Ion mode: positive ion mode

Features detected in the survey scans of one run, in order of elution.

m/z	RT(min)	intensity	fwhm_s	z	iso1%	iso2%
651.671	17.49	4.4e1	4	-	-	-
430.325	17.49	3.7e1	4	-	-	-
733.557	17.50	1.2e2	5	-	-	-
537.501	17.50	1.1e2	3	-	-	-
527.428	17.50	1.0e2	7	-	-	-
638.635	17.50	1.0e2	4	-	-	-
558.488	17.50	1.0e2	10	-	-	-
533.479	17.50	1.0e2	9	-	-	-
705.527	17.50	8.3e1	4	-	-	-
408.360	17.50	8.0e1	7	-	-	-
502.428	17.50	7.5e1	5	-	-	-
732.582	17.50	6.2e1	5	-	-	-
434.369	17.50	5.8e1	5	-	-	-
739.609	17.50	4.1e1	5	-	-	-
642.570	17.50	1.2e2	3	-	-	-
612.524	17.50	1.2e2	17	-	-	-
569.483	17.50	8.8e1	4	-	-	-
774.240	17.50	6.4e1	10	-	-	-
645.610	17.50	6.2e1	10	-	-	-
674.522	17.50	5.2e1	9	-	-	-
403.297	17.50	4.9e1	5	-	-	-
521.478	17.51	1.2e2	7	-	-	-
670.591	17.51	1.2e2	5	-	-	-
577.536	17.51	1.2e2	13	-	-	-
689.534	17.51	1.1e2	7	-	-	-
371.275	17.51	6.4e1	6	-	-	-
435.367	17.51	6.3e1	4	-	-	-
486.398	17.51	6.2e1	8	-	-	-
663.673	17.51	4.7e1	4	-	-	-
336.301	17.51	4.5e1	6	-	-	-
560.512	17.52	1.1e2	9	-	-	-
599.517	17.52	9.3e1	4	-	-	-
483.390	17.52	6.7e1	5	-	-	-
483.466	17.52	5.5e1	7	-	-	-
354.291	17.52	5.1e1	8	-	-	-
509.471	17.53	1.1e2	9	-	-	-
639.539	17.53	1.0e2	18	-	-	-
533.372	17.53	7.5e1	10	-	-	-
446.342	17.53	5.9e1	6	-	-	-
725.621	17.53	5.7e1	16	-	-	-
645.510	17.54	1.2e2	4	-	-	-
630.582	17.54	1.1e2	5	-	-	-
523.493	17.54	1.1e2	3	-	-	-
466.421	17.54	1.1e2	17	-	-	-
575.525	17.54	9.4e1	11	-	-	-
544.475	17.54	8.5e1	4	-	-	-
661.487	17.54	7.2e1	4	-	-	-
804.623	17.54	4.2e1	4	-	-	-
369.315	17.54	3.9e1	4	-	-	-
195.123	17.54	3.7e1	17	-	-	-
639.661	17.54	3.5e1	4	-	-	-
589.521	17.55	1.1e2	4	-	-	-
662.649	17.55	1.1e2	6	-	-	-
611.514	17.55	8.4e1	5	-	-	-
729.608	17.55	7.5e1	3	-	-	-
394.344	17.55	7.4e1	10	-	-	-
747.577	17.55	6.2e1	6	-	-	-
619.454	17.55	5.9e1	3	-	-	-
291.255	17.55	4.4e1	3	-	-	-
800.667	17.55	3.7e1	4	-	-	-
579.554	17.55	1.2e2	7	-	-	-
532.468	17.55	1.1e2	3	-	-	-
595.489	17.55	8.3e1	5	-	-	-
655.560	17.55	8.3e1	6	-	-	-
405.315	17.55	7.4e1	17	-	-	-
511.497	17.55	6.8e1	4	-	-	-
420.352	17.55	5.9e1	4	-	-	-
500.417	17.55	5.8e1	4	-	-	-
756.636	17.55	5.6e1	6	-	-	-
697.579	17.55	5.5e1	4	-	-	-
689.679	17.55	5.5e1	6	-	-	-
336.298	17.55	4.4e1	4	-	-	-
536.173	17.55	4.4e1	5	-	-	-
796.681	17.55	3.2e1	3	-	-	-
520.477	17.56	1.2e2	3	-	-	-
558.476	17.56	1.2e2	5	-	-	-
463.394	17.56	1.1e2	7	-	-	-
455.394	17.56	1.1e2	4	-	-	-
465.406	17.56	1.1e2	8	-	-	-
493.446	17.56	1.1e2	10	-	-	-
598.527	17.56	1.0e2	5	-	-	-
595.586	17.56	9.3e1	8	-	-	-
476.407	17.56	8.4e1	9	-	-	-
511.488	17.56	7.6e1	14	-	-	-
433.347	17.56	6.6e1	9	-	-	-
743.615	17.56	5.6e1	3	-	-	-
718.707	17.56	5.4e1	11	-	-	-
692.698	17.56	5.2e1	6	-	-	-
368.306	17.56	5.0e1	6	-	-	-
650.638	17.57	1.1e2	7	-	-	-
674.643	17.57	9.1e1	11	-	-	-
447.362	17.57	8.8e1	2	-	-	-
696.598	17.57	7.4e1	4	-	-	-
726.638	17.57	7.2e1	3	-	-	-
740.649	17.57	6.0e1	4	-	-	-
593.562	17.58	1.2e2	7	-	-	-
523.487	17.58	1.2e2	5	-	-	-
583.593	17.58	5.2e1	6	-	-	-
367.321	17.58	5.2e1	10	-	-	-
523.855	17.58	4.8e1	3	-	-	-
482.830	17.58	3.9e1	6	-	-	-
1000.300	17.58	3.8e1	4	-	-	-
382.338	17.58	3.4e1	5	-	-	-
273.168	17.59	1.2e2	10	-	-	-
662.637	17.59	1.2e2	6	-	-	-
496.478	17.59	1.1e2	6	-	-	-
503.424	17.59	1.0e2	4	-	-	-
705.557	17.59	9.9e1	4	-	-	-
714.614	17.59	8.7e1	4	-	-	-
526.536	17.59	7.2e1	3	-	-	-
498.511	17.59	6.0e1	4	-	-	-
460.367	17.59	5.8e1	6	-	-	-
457.354	17.59	5.5e1	8	-	-	-
527.535	17.59	4.3e1	10	-	-	-
500.410	17.59	4.0e1	5	-	-	-
671.574	17.60	8.7e1	10	-	-	-
102.091	17.60	6.1e1	12	-	-	-
611.635	17.60	4.9e1	6	-	-	-
415.302	17.61	1.1e2	35	-	-	-
533.370	17.61	9.5e1	10	-	-	-
733.572	17.61	8.1e1	10	-	-	-
471.372	17.61	7.4e1	8	-	-	-
490.430	17.61	7.2e1	6	-	-	-
760.218	17.61	6.8e1	9	-	-	-
399.318	17.61	6.6e1	3	-	-	-
710.623	17.61	6.1e1	5	-	-	-
229.141	17.61	5.4e1	4	-	-	-
338.340	17.61	5.0e1	11	-	-	-
651.668	17.61	4.8e1	3	-	-	-
555.564	17.61	4.7e1	3	-	-	-
719.540	17.61	4.1e1	3	-	-	-
537.507	17.61	1.2e2	6	-	-	-
478.432	17.61	9.6e1	11	-	-	-
680.649	17.61	8.8e1	3	-	-	-
751.524	17.61	6.6e1	9	-	-	-
555.457	17.61	6.4e1	3	-	-	-
998.290	17.61	3.1e1	4	-	-	-
371.283	17.62	9.2e1	5	-	-	-
425.370	17.62	8.9e1	12	-	-	-
659.521	17.62	8.2e1	10	-	-	-
577.400	17.62	7.2e1	3	-	-	-
638.649	17.62	7.1e1	3	-	-	-
516.432	17.62	7.1e1	7	-	-	-
327.248	17.62	3.7e1	9	-	-	-
443.335	17.63	1.1e2	19	-	-	-
429.317	17.63	1.1e2	31	-	-	-
313.236	17.63	1.1e2	24	-	-	-
707.507	17.63	7.6e1	3	1	72	-
512.522	17.63	7.1e1	5	-	-	-
652.672	17.63	6.6e1	10	-	-	-
637.649	17.63	5.9e1	5	-	-	-
561.404	17.63	5.8e1	7	-	-	-
532.381	17.63	5.4e1	7	-	-	-
359.243	17.63	5.4e1	6	-	-	-
512.413	17.64	1.1e2	9	-	-	-
646.621	17.64	1.1e2	3	-	-	-
575.427	17.64	9.7e1	5	-	-	-
693.487	17.64	5.3e1	5	-	-	-
749.536	17.64	4.9e1	4	-	-	-
145.990	17.64	4.4e1	4	-	-	-
597.618	17.64	4.3e1	5	-	-	-
461.285	17.64	4.1e1	4	-	-	-
631.553	17.65	1.1e2	3	-	-	-
621.589	17.65	1.0e2	7	-	-	-
654.567	17.65	7.8e1	4	-	-	-
422.359	17.65	7.4e1	10	-	-	-
699.227	17.65	7.2e1	11	-	-	-
215.126	17.65	6.5e1	25	-	-	-
448.385	17.65	6.5e1	3	-	-	-
759.594	17.65	5.0e1	9	-	-	-
635.419	17.65	4.9e1	7	-	-	-
381.325	17.65	4.9e1	6	-	-	-
398.364	17.65	4.2e1	4	-	-	-
403.307	17.65	3.6e1	3	-	-	-
565.539	17.66	1.0e2	5	-	-	-
515.428	17.66	9.6e1	8	-	-	-
544.474	17.66	8.2e1	4	-	-	-
781.192	17.66	8.1e1	4	1	71	-
437.386	17.66	7.6e1	6	-	-	-
705.525	17.66	6.6e1	5	-	-	-
358.259	17.66	4.9e1	6	-	-	-
761.578	17.66	4.4e1	4	-	-	-
506.462	17.66	1.1e2	9	-	-	-
547.496	17.66	1.1e2	5	-	-	-
660.629	17.66	1.0e2	4	-	-	-
712.616	17.66	9.0e1	7	-	-	-
526.528	17.66	8.9e1	4	-	-	-
595.493	17.66	8.1e1	5	-	-	-
617.575	17.66	8.0e1	7	-	-	-
474.381	17.66	7.1e1	4	-	-	-
737.566	17.66	6.5e1	4	-	-	-
700.214	17.66	6.3e1	3	-	-	-
413.274	17.66	5.1e1	8	-	-	-
773.239	17.66	3.8e1	9	-	-	-
616.569	17.67	1.2e2	4	-	-	-
662.652	17.67	1.1e2	7	-	-	-
611.533	17.67	9.2e1	5	-	-	-
423.356	17.67	8.7e1	10	-	-	-
726.627	17.67	8.4e1	4	-	-	-
669.568	17.67	8.3e1	4	-	-	-
371.278	17.67	8.0e1	10	-	-	-
391.294	17.67	7.4e1	8	-	-	-
672.634	17.67	7.1e1	4	-	-	-
732.594	17.67	6.1e1	4	-	-	-
723.600	17.67	4.8e1	5	-	-	-
793.244	17.67	4.4e1	4	-	-	-
475.393	17.68	1.1e2	6	-	-	-
459.346	17.68	1.1e2	9	-	-	-
610.622	17.68	1.1e2	12	-	-	-
478.427	17.68	1.0e2	8	-	-	-
397.343	17.68	8.5e1	36	-	-	-
655.564	17.68	8.3e1	3	-	-	-
674.655	17.68	8.2e1	4	-	-	-
688.674	17.68	7.5e1	20	-	-	-
474.389	17.68	7.0e1	11	-	-	-
577.408	17.68	6.8e1	4	-	-	-
697.584	17.68	6.4e1	6	-	-	-
355.286	17.68	4.5e1	9	-	-	-
430.318	17.68	3.8e1	6	-	-	-
518.460	17.69	1.1e2	8	-	-	-
480.444	17.69	1.1e2	15	-	-	-
596.508	17.69	9.5e1	4	-	-	-
408.360	17.69	8.6e1	3	-	-	-
649.638	17.69	7.5e1	3	-	-	-
502.428	17.69	7.1e1	4	-	-	-
746.580	17.69	7.1e1	6	-	-	-
677.662	17.69	6.6e1	4	-	-	-
556.567	17.69	5.5e1	6	-	-	-
659.637	17.69	5.0e1	6	-	-	-
583.609	17.69	4.9e1	7	-	-	-
523.855	17.69	4.3e1	10	-	-	-
599.514	17.70	1.2e2	13	-	-	-
477.412	17.70	1.2e2	23	-	-	-
509.474	17.70	1.1e2	7	-	-	-
746.587	17.70	9.5e1	13	-	-	-
449.375	17.70	9.4e1	6	-	-	-
613.517	17.70	9.4e1	4	-	-	-
525.514	17.70	9.1e1	9	-	-	-
674.646	17.70	8.3e1	8	-	-	-
616.475	17.70	8.3e1	5	-	-	-
682.610	17.70	7.5e1	5	-	-	-
436.381	17.70	7.2e1	12	-	-	-
696.636	17.70	6.6e1	3	-	-	-
229.140	17.70	5.3e1	7	-	-	-
383.332	17.70	5.1e1	3	-	-	-
761.598	17.70	4.6e1	4	-	-	-
584.603	17.70	4.2e1	4	-	-	-
556.450	17.71	1.2e2	8	-	-	-
591.544	17.71	1.2e2	4	-	-	-
517.431	17.71	1.2e2	5	-	-	-
563.521	17.71	1.2e2	15	-	-	-
493.440	17.71	1.2e2	7	-	-	-
650.644	17.71	1.1e2	6	-	-	-
494.465	17.71	1.1e2	6	-	-	-
547.389	17.71	7.7e1	8	-	-	-
688.661	17.71	7.4e1	5	-	-	-
661.637	17.71	4.7e1	5	-	-	-
352.299	17.71	3.6e1	5	-	-	-
373.237	17.71	3.5e1	4	-	-	-
475.399	17.72	1.2e2	6	-	-	-
489.411	17.72	1.2e2	3	-	-	-
533.469	17.72	1.2e2	7	-	-	-
515.433	17.72	1.1e2	4	-	-	-
503.431	17.72	1.1e2	4	-	-	-
544.471	17.72	1.0e2	4	-	-	-
624.637	17.72	1.0e2	9	-	-	-
663.487	17.72	8.7e1	3	-	-	-
511.490	17.72	8.1e1	4	-	-	-
609.511	17.72	7.8e1	8	-	-	-
498.500	17.72	7.3e1	5	-	-	-
426.390	17.72	5.7e1	8	-	-	-
704.705	17.72	4.6e1	5	-	-	-
349.291	17.72	4.6e1	6	-	-	-
787.622	17.72	3.7e1	4	-	-	-
452.400	17.72	1.2e2	10	-	-	-
616.578	17.72	1.1e2	4	-	-	-
449.382	17.72	1.1e2	63	-	-	-
583.478	17.72	9.7e1	3	-	-	-
540.440	17.72	8.8e1	6	-	-	-
439.397	17.72	8.6e1	10	-	-	-
567.467	17.72	8.3e1	5	-	-	-
322.295	17.72	7.8e1	11	-	-	-
686.209	17.72	6.4e1	5	-	-	-
525.414	17.72	6.3e1	3	-	-	-
403.295	17.72	4.4e1	4	-	-	-
412.379	17.72	3.8e1	3	-	-	-
646.617	17.73	1.2e2	8	1	60	-
545.478	17.73	1.2e2	3	-	-	-
217.105	17.73	1.2e2	43	-	-	-
593.576	17.73	1.1e2	8	-	-	-
480.437	17.73	1.1e2	5	-	-	-
495.456	17.73	9.5e1	6	-	-	-
450.396	17.73	9.1e1	26	-	-	-
652.667	17.73	7.3e1	4	-	-	-
497.478	17.73	7.3e1	6	-	-	-
751.528	17.73	5.2e1	5	-	-	-
453.409	17.74	1.1e2	11	-	-	-
596.600	17.74	1.1e2	4	-	-	-
492.445	17.74	1.1e2	40	-	-	-
459.352	17.74	1.1e2	8	-	-	-
613.528	17.74	1.0e2	8	-	-	-
464.414	17.74	1.0e2	11	-	-	-
643.564	17.74	9.5e1	5	-	-	-
541.440	17.74	9.5e1	6	-	-	-
633.603	17.74	8.5e1	5	-	-	-
645.507	17.74	6.9e1	3	-	-	-
434.372	17.74	4.9e1	5	-	-	-
570.593	17.74	3.2e1	7	-	-	-
547.486	17.75	1.2e2	8	-	-	-
568.573	17.75	1.2e2	6	-	-	-
532.473	17.75	1.1e2	7	-	-	-
451.395	17.75	1.1e2	21	-	-	-
447.360	17.75	1.1e2	8	-	-	-
530.450	17.75	1.1e2	9	-	-	-
605.570	17.75	1.0e2	10	-	-	-
467.426	17.75	1.0e2	18	-	-	-
555.458	17.75	9.1e1	8	-	-	-
431.332	17.75	8.3e1	15	-	-	-
405.320	17.75	7.9e1	6	-	-	-
394.342	17.75	7.6e1	10	-	-	-
704.545	17.75	6.9e1	7	-	-	-
732.583	17.75	6.1e1	5	-	-	-
663.464	17.75	5.8e1	4	-	-	-
354.287	17.75	5.1e1	7	-	-	-
611.184	17.75	4.7e1	7	-	-	-
385.342	17.75	4.0e1	4	-	-	-
273.168	17.76	1.2e2	6	-	-	-
660.631	17.76	1.2e2	5	-	-	-
463.399	17.76	1.1e2	7	-	-	-
703.559	17.76	1.1e2	23	-	-	-
461.380	17.76	1.1e2	15	-	-	-
554.555	17.76	1.1e2	16	-	-	-
407.335	17.76	1.1e2	27	-	-	-
670.596	17.76	9.8e1	5	-	-	-
433.346	17.76	8.5e1	8	-	-	-
488.405	17.76	8.4e1	13	-	-	-
448.379	17.76	7.6e1	5	-	-	-
462.398	17.76	7.2e1	8	-	-	-
731.584	17.76	6.8e1	5	-	-	-
456.443	17.76	5.7e1	17	-	-	-
444.343	17.76	5.6e1	8	-	-	-
527.541	17.76	4.6e1	8	-	-	-
816.651	17.76	4.3e1	5	-	-	-
759.593	17.76	4.1e1	4	-	-	-
195.122	17.76	4.1e1	8	-	-	-
504.442	17.77	1.1e2	5	-	-	-
558.483	17.77	1.1e2	7	-	-	-
630.588	17.77	1.0e2	4	-	-	-
539.529	17.77	9.5e1	13	-	-	-
501.406	17.77	9.4e1	9	-	-	-
391.286	17.77	7.8e1	11	-	-	-
609.602	17.77	7.8e1	5	-	-	-
737.561	17.77	7.6e1	4	-	-	-
689.547	17.77	6.9e1	3	-	-	-
336.298	17.77	6.0e1	8	-	-	-
686.200	17.77	5.6e1	4	1	67	-
498.508	17.77	4.2e1	3	-	-	-
546.487	17.77	1.2e2	4	-	-	-
569.480	17.77	1.2e2	6	-	-	-
465.406	17.77	1.2e2	5	-	-	-
421.350	17.77	1.1e2	17	-	-	-
422.365	17.77	7.0e1	4	-	-	-
471.369	17.77	6.1e1	4	-	-	-
367.316	17.77	5.1e1	4	-	-	-
536.167	17.77	4.6e1	8	-	-	-
597.625	17.77	4.1e1	3	-	-	-
482.825	17.77	3.1e1	4	-	-	-
523.490	17.78	1.2e2	7	-	-	-
494.455	17.78	1.2e2	9	-	-	-
577.537	17.78	1.1e2	4	-	-	-
499.402	17.78	1.1e2	18	-	-	-
466.421	17.78	1.0e2	11	-	-	-
437.380	17.78	9.6e1	7	-	-	-
435.367	17.78	8.6e1	13	-	-	-
667.571	17.78	7.2e1	9	-	-	-
716.563	17.78	5.5e1	3	-	-	-
369.309	17.78	3.8e1	4	-	-	-
682.609	17.79	7.8e1	4	-	-	-
744.592	17.79	5.7e1	7	-	-	-
352.307	17.79	3.9e1	8	-	-	-
508.826	17.81	1.2e2	2	-	-	-
462.827	17.81	8.2e1	3	-	-	-
635.632	17.81	6.5e1	4	-	-	-
134.960	17.82	1.1e2	3	-	-	-
104.010	17.82	1.1e2	2	-	-	-
314.885	17.83	8.4e1	4	-	-	-
178.993	17.83	4.9e1	5	-	-	-
135.928	17.83	4.1e1	3	-	-	-
253.839	17.85	4.1e1	10	-	-	-
388.729	17.85	4.0e1	2	-	-	-
300.896	17.86	1.2e2	9	-	-	-
165.985	17.86	5.8e1	9	-	-	-
102.015	17.87	5.3e1	18	-	-	-
130.009	17.88	9.3e1	11	-	-	-
270.888	17.88	9.2e1	10	-	-	-
289.860	17.88	8.9e1	4	-	-	-
115.966	17.88	5.9e1	4	-	-	-
129.955	17.88	5.0e1	5	-	-	-
192.977	17.88	5.0e1	4	-	-	-
127.969	17.88	3.2e1	5	-	-	-
